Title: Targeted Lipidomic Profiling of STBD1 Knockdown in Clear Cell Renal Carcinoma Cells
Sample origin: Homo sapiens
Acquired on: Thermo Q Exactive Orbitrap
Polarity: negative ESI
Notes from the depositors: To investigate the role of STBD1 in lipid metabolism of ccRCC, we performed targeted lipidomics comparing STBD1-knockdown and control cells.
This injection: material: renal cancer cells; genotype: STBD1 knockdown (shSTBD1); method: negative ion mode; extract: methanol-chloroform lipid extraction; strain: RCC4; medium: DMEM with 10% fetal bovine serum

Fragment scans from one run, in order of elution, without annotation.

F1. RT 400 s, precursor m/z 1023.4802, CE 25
-----
147.814 294
215.207 314
255.007 314
281.249 1000
327.229 361
552.866 321
819.518 763
-----

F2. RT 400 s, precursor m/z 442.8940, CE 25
-----
97.480 1000
102.955 462
112.984 279
221.472 167
-----

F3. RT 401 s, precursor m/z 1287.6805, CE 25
-----
87.007 257
87.011 75
200.197 69
230.275 116
290.088 1000
312.071 349
352.067 74
832.579 83
936.571 98
1128.354 84
1151.703 529
1173.687 158
1195.671 194
-----

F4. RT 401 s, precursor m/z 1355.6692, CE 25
-----
87.007 421
124.975 206
290.087 1000
312.069 733
440.371 234
515.932 266
708.963 263
1151.679 423
1173.682 358
-----

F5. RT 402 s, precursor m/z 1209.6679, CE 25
-----
87.007 368
102.956 142
224.747 140
290.088 1000
426.402 153
467.492 147
607.349 163
649.090 236
719.006 184
1151.692 529
-----

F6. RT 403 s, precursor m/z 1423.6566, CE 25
-----
331.857 771
347.166 936
356.927 903
359.679 901
540.312 771
674.447 1000
723.337 863
806.700 993
-----

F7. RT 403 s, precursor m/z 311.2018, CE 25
-----
75.939 56
149.097 125
174.955 1000
288.765 63
311.198 660
-----

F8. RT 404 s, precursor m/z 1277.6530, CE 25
-----
290.089 1000
431.740 475
435.398 557
581.017 726
581.093 728
756.560 473
878.121 460
903.356 509
961.746 520
1034.093 521
1151.692 528
-----

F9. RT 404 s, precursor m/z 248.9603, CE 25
-----
112.984 1000
-----

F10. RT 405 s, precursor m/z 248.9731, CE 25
-----
112.984 15
248.973 1000
-----

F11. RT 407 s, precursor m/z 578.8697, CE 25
-----
82.701 317
87.228 248
97.478 1000
102.955 384
130.618 242
182.625 250
422.079 413
-----

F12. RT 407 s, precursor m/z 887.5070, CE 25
-----
172.134 101
269.974 82
281.248 920
283.243 292
322.397 83
327.233 615
819.518 1000
855.371 95
-----
